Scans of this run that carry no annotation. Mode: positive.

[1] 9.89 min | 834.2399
765.469 8% | 764.559 5% | 503.101 7% | 431.079 6% | 430.084 7% | 429.080 19% | 416.027 8% | 415.031 13% | 373.075 7% | 371.093 5% |
360.022 8% | 359.022 19% | 358.064 5% | 357.060 20% | 356.061 33% | 355.060 100% | 344.965 5% | 342.008 5% | 341.010 6% | 301.046 5% |
300.051 16% | 299.049 56% | 295.093 5% | 284.998 13% | 282.041 7% | 281.035 14% | 266.980 5% | 240.077 7% | 239.078 31% | 227.023 4% |
225.023 12% | 223.045 4% | 221.066 8% | 167.031 7% | 149.019 8% | 147.040 5%

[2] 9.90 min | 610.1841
489.051 3% | 420.986 3% | 419.990 5% | 418.989 12% | 416.031 5% | 415.029 11% | 402.975 3% | 401.977 5% | 400.977 9% | 373.072 5% |
358.058 3% | 357.058 19% | 356.061 36% | 355.060 100% | 344.965 6% | 303.006 3% | 301.049 5% | 300.051 11% | 299.049 35% | 286.995 5% |
285.997 9% | 284.996 37% | 282.038 4% | 281.038 13% | 267.986 3% | 266.984 13% | 240.079 8% | 239.078 37% | 225.024 5% | 222.067 4% |
221.066 21% | 167.032 14% | 149.019 18% | 147.040 7% | 91.024 3% | 73.011 8%

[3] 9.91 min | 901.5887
901.594 41% | 899.260 8% | 899.229 7% | 898.277 4% | 871.559 3% | 870.565 12% | 869.564 19% | 765.465 3% | 763.563 2% | 625.287 5% |
624.291 21% | 623.286 60% | 622.283 13% | 593.266 10% | 592.262 43% | 591.260 100% | 590.250 4% | 575.259 3% | 564.265 7% | 563.265 20% |
560.237 5% | 559.231 9% | 532.236 4% | 531.237 11% | 355.062 2%

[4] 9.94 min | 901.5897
901.591 44% | 899.234 3% | 871.573 4% | 870.563 11% | 869.565 18% | 625.296 4% | 624.289 21% | 623.286 49% | 622.277 14% | 593.265 8% |
592.264 41% | 591.260 100% | 590.252 4% | 564.270 5% | 563.263 16% | 560.231 3% | 559.232 9% | 532.243 4% | 531.236 8%

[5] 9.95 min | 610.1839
489.051 4% | 420.986 3% | 419.990 5% | 418.988 14% | 416.030 4% | 415.030 9% | 401.977 4% | 400.977 11% | 373.073 4% | 358.059 3% |
357.058 20% | 356.061 36% | 355.060 100% | 344.967 6% | 303.008 3% | 301.047 6% | 300.050 10% | 299.049 38% | 286.995 6% | 285.997 10% |
284.996 38% | 282.038 4% | 281.037 15% | 267.986 4% | 266.984 15% | 241.076 4% | 240.079 9% | 239.078 39% | 225.026 5% | 222.067 5% |
221.066 23% | 167.032 15% | 149.020 17% | 147.040 7% | 91.024 4% | 73.011 9%

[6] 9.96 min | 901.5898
901.589 42% | 871.571 3% | 870.566 10% | 869.562 15% | 625.293 5% | 624.289 21% | 623.286 48% | 622.279 11% | 593.266 8% | 592.263 39% |
591.259 100% | 590.251 4% | 564.265 6% | 563.265 18% | 560.238 4% | 559.232 10% | 532.240 4% | 531.236 11% | 515.242 2%

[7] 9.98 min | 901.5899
901.589 42% | 871.569 4% | 870.567 12% | 869.562 14% | 625.290 4% | 624.290 20% | 623.287 51% | 622.280 14% | 593.267 9% | 592.263 41% |
591.259 100% | 590.251 3% | 564.269 7% | 563.265 17% | 560.235 4% | 559.234 11% | 532.241 3% | 531.237 13%

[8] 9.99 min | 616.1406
616.140 57% | 421.987 14% | 420.987 12% | 418.030 10% | 417.027 8% | 403.979 11% | 402.979 8% | 359.056 28% | 358.059 75% | 357.059 100% |
356.062 52% | 355.060 28% | 302.048 17% | 301.047 37% | 300.049 22% | 299.050 19% | 287.995 18% | 286.995 31% | 285.998 22% | 284.995 19% |
283.034 11% | 282.038 8% | 268.983 14% | 267.984 9% | 266.986 8% | 242.076 11% | 241.076 34% | 240.079 24% | 239.078 35% | 223.064 14% |
222.066 13% | 221.065 19% | 167.032 18% | 151.017 9% | 150.022 10% | 149.019 19%

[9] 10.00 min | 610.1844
489.051 3% | 420.987 3% | 419.990 6% | 418.989 13% | 416.031 4% | 415.030 10% | 401.978 4% | 400.978 9% | 373.073 4% | 358.061 3% |
357.058 19% | 356.062 35% | 355.060 100% | 344.967 6% | 303.008 4% | 301.048 5% | 300.050 10% | 299.049 37% | 286.994 5% | 285.998 10% |
284.996 38% | 282.037 3% | 281.037 15% | 267.984 4% | 266.984 14% | 241.077 4% | 240.080 8% | 239.078 40% | 225.025 4% | 222.066 4% |
221.066 21% | 167.032 16% | 149.019 16% | 147.040 7% | 91.024 4% | 73.011 11%

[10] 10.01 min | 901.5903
901.588 46% | 899.220 3% | 898.236 2% | 871.570 4% | 870.567 8% | 869.565 18% | 765.467 3% | 625.291 5% | 624.289 19% | 623.287 59% |
622.278 17% | 593.269 9% | 592.261 42% | 591.260 100% | 590.250 5% | 564.268 8% | 563.265 20% | 560.242 3% | 559.234 9% | 558.220 2% |
532.241 5% | 531.238 9% | 515.240 4%

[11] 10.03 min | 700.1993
476.003 4% | 474.998 4% | 445.078 11% | 431.080 11% | 430.085 24% | 429.084 46% | 418.987 5% | 400.980 5% | 371.053 3% | 361.018 8% |
360.019 13% | 359.019 55% | 357.060 10% | 356.062 14% | 355.060 37% | 343.006 4% | 342.008 6% | 341.008 15% | 311.088 5% | 299.049 14% |
284.996 8% | 281.039 5% | 266.983 4% | 240.079 4% | 239.077 17% | 238.063 18% | 237.062 100% | 226.935 4% | 225.026 10% | 221.067 10% |
181.049 6% | 167.031 8% | 163.037 7% | 149.020 10% | 147.041 3% | 73.011 9%

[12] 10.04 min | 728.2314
728.241 5% | 726.596 7% | 687.447 13% | 686.444 31% | 685.438 55% | 605.419 5% | 561.359 5% | 436.207 7% | 429.076 7% | 359.025 7% |
355.057 8% | 311.089 9% | 240.058 8% | 239.060 8% | 238.063 32% | 237.062 100% | 226.933 7% | 223.042 8% | 158.938 8% | 90.942 7%

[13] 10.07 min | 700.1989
697.292 7% | 474.999 8% | 445.078 9% | 432.077 11% | 431.079 21% | 430.082 36% | 429.083 100% | 418.988 9% | 400.976 7% | 371.053 7% |
361.021 16% | 360.019 23% | 359.021 73% | 357.062 13% | 356.060 25% | 355.061 62% | 342.995 7% | 342.011 9% | 341.011 19% | 311.082 8% |
300.045 9% | 299.048 23% | 284.995 12% | 281.037 7% | 239.077 22% | 238.062 17% | 237.063 97% | 226.933 12% | 225.024 14% | 221.066 17% |
207.014 10% | 181.049 12% | 167.033 15% | 163.038 16% | 149.021 13% | 147.041 6%

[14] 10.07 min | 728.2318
688.444 2% | 687.446 10% | 686.440 46% | 685.438 100% | 238.061 5% | 237.063 19%

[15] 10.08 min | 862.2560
862.259 42% | 860.148 7% | 859.157 13% | 583.259 7% | 564.067 6% | 563.075 10% | 489.055 8% | 475.003 10% | 446.120 6% | 445.115 9% |
431.081 8% | 430.089 10% | 429.083 28% | 417.025 8% | 415.029 8% | 373.088 11% | 372.094 19% | 371.094 45% | 361.016 7% | 360.026 6% |
359.020 23% | 357.057 16% | 356.063 40% | 355.060 100% | 343.006 7% | 341.008 7% | 300.047 8% | 299.049 32% | 297.067 7% | 284.996 13% |
281.037 10% | 266.985 7% | 239.080 10% | 225.025 8% | 223.044 15% | 149.023 5%

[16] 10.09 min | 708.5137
665.461 7% | 664.457 34% | 663.455 73% | 609.397 8% | 608.395 37% | 607.391 100% | 553.337 5% | 552.331 36% | 551.327 91% | 497.267 3% |
496.266 28% | 495.262 79% | 440.199 4% | 439.197 13% | 383.131 2%

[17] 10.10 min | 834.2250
446.116 4% | 445.115 9% | 431.080 6% | 430.082 9% | 429.083 23% | 415.028 3% | 374.083 3% | 373.085 10% | 372.093 14% | 371.092 36% |
361.018 6% | 360.022 8% | 359.020 28% | 358.059 5% | 357.058 21% | 356.062 35% | 355.060 100% | 341.006 7% | 301.048 7% | 300.051 13% |
299.049 47% | 298.071 3% | 297.069 11% | 285.996 3% | 284.998 16% | 282.039 3% | 281.037 15% | 266.986 5% | 239.079 3% | 226.028 3% |
225.025 13% | 224.046 9% | 223.045 36% | 167.032 3% | 149.019 4% | 73.010 3%

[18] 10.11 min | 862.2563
862.254 24% | 859.151 8% | 503.106 5% | 491.059 7% | 475.003 4% | 467.098 6% | 446.116 6% | 445.116 14% | 431.083 7% | 430.081 9% |
429.083 25% | 415.037 5% | 373.093 9% | 372.093 14% | 371.092 59% | 361.018 7% | 360.022 10% | 359.020 20% | 358.061 4% | 357.059 17% |
356.063 32% | 355.061 100% | 341.011 5% | 300.049 9% | 299.051 37% | 297.067 10% | 286.997 6% | 284.997 12% | 281.038 11% | 266.984 5% |
239.077 8% | 237.062 16% | 225.027 5% | 224.046 5% | 223.045 19% | 167.032 5%

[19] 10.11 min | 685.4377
685.438 100%

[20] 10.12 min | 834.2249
447.108 3% | 446.114 4% | 445.113 7% | 431.082 6% | 430.083 10% | 429.083 23% | 374.081 3% | 373.085 10% | 372.094 15% | 371.092 37% |
361.017 6% | 360.020 8% | 359.019 27% | 358.057 5% | 357.060 22% | 356.061 35% | 355.061 100% | 342.007 3% | 341.006 7% | 301.047 7% |
300.049 13% | 299.050 44% | 298.069 3% | 297.070 12% | 285.997 4% | 284.996 17% | 282.038 3% | 281.037 16% | 266.986 6% | 226.026 3% |
225.026 13% | 224.046 9% | 223.046 40% | 167.032 3% | 149.020 3% | 73.011 3%

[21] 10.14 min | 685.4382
685.438 100%

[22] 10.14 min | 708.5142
665.461 8% | 664.457 33% | 663.455 69% | 609.400 7% | 608.395 41% | 607.391 91% | 553.336 7% | 552.331 36% | 551.327 100% | 497.268 5% |
496.267 28% | 495.263 86% | 440.202 4% | 439.199 16% | 383.131 2%

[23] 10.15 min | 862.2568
862.258 25% | 859.153 6% | 491.062 4% | 467.099 6% | 447.105 4% | 446.114 7% | 445.116 13% | 431.082 7% | 430.083 12% | 429.083 26% |
417.037 6% | 415.032 4% | 373.087 9% | 372.094 16% | 371.093 55% | 360.020 9% | 359.020 23% | 357.059 19% | 356.062 38% | 355.061 100% |
343.012 4% | 341.006 6% | 301.050 4% | 300.050 8% | 299.050 33% | 298.072 5% | 297.070 12% | 284.996 12% | 281.035 9% | 266.985 4% |
239.078 7% | 237.062 16% | 225.025 9% | 223.045 24% | 167.032 5% | 149.019 4%

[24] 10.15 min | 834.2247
447.113 2% | 446.115 4% | 445.115 8% | 431.081 5% | 430.083 8% | 429.082 20% | 373.087 9% | 372.093 14% | 371.093 36% | 361.017 4% |
360.020 8% | 359.020 24% | 358.059 5% | 357.058 21% | 356.062 36% | 355.061 100% | 342.006 3% | 341.009 9% | 301.047 6% | 300.050 11% |
299.049 43% | 298.071 3% | 297.070 13% | 285.997 4% | 284.997 17% | 282.038 4% | 281.038 14% | 266.984 6% | 226.026 2% | 225.026 13% |
224.047 7% | 223.045 36% | 207.013 3% | 167.033 2% | 149.020 2% | 73.011 3%

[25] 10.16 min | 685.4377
685.437 100%

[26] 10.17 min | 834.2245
447.112 2% | 446.116 4% | 445.114 7% | 431.081 5% | 430.082 9% | 429.083 20% | 373.084 8% | 372.093 13% | 371.093 33% | 361.018 5% |
360.020 7% | 359.019 25% | 358.059 4% | 357.060 20% | 356.061 33% | 355.061 100% | 342.008 3% | 341.009 8% | 301.048 6% | 300.050 13% |
299.050 43% | 298.071 3% | 297.070 11% | 286.993 3% | 285.997 4% | 284.996 18% | 282.039 3% | 281.038 13% | 266.985 5% | 225.027 11% |
224.047 7% | 223.046 36% | 207.014 3% | 167.032 3% | 149.020 3% | 73.010 2%

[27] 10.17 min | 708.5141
708.505 2% | 666.461 2% | 665.460 5% | 664.458 29% | 663.455 70% | 609.400 10% | 608.396 36% | 607.391 95% | 553.337 7% | 552.331 38% |
551.328 100% | 497.268 4% | 496.269 26% | 495.263 85% | 440.202 6% | 439.195 16%

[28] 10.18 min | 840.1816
840.181 100% | 447.116 4% | 432.082 8% | 431.082 10% | 430.080 4% | 429.081 4% | 375.088 3% | 374.090 6% | 373.090 12% | 372.092 10% |
371.093 7% | 362.017 3% | 361.019 9% | 360.052 3% | 360.019 8% | 359.056 6% | 359.020 9% | 358.059 14% | 357.060 36% | 356.061 31% |
355.061 30% | 343.006 4% | 301.047 14% | 300.051 12% | 299.050 21% | 297.069 4% | 286.994 6% | 285.998 6% | 284.996 8% | 283.036 4% |
282.043 4% | 281.036 9% | 266.982 3% | 225.039 9% | 224.046 7% | 223.045 17%

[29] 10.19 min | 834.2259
446.115 4% | 445.114 6% | 431.085 4% | 430.083 9% | 429.083 17% | 373.084 8% | 372.094 12% | 371.093 31% | 361.017 4% | 360.019 9% |
359.019 24% | 358.059 4% | 357.059 21% | 356.061 35% | 355.060 100% | 341.008 8% | 303.008 3% | 301.047 9% | 300.051 15% | 299.050 47% |
298.069 3% | 297.071 11% | 286.995 4% | 285.996 6% | 284.997 21% | 282.038 3% | 281.037 14% | 266.983 6% | 226.025 3% | 225.025 13% |
224.046 7% | 223.046 39% | 207.012 3% | 167.032 4% | 149.018 4% | 73.010 3%

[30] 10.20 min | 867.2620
867.250 6% | 865.274 11% | 864.283 9% | 491.043 7% | 447.118 7% | 431.082 9% | 430.082 13% | 429.085 23% | 415.033 7% | 373.086 7% |
372.095 14% | 371.093 40% | 361.016 8% | 360.022 14% | 359.020 39% | 358.059 7% | 357.058 25% | 356.061 52% | 355.061 100% | 341.008 8% |
311.089 10% | 301.047 11% | 300.048 10% | 299.050 45% | 297.072 7% | 284.997 19% | 239.066 15% | 238.064 20% | 237.063 68% | 225.029 9% |
224.047 7% | 223.045 16% | 167.032 12% | 149.021 8% | 91.024 8% | 73.011 10%

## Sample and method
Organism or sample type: Cyanobacteria
Instrument: maXis
Sample: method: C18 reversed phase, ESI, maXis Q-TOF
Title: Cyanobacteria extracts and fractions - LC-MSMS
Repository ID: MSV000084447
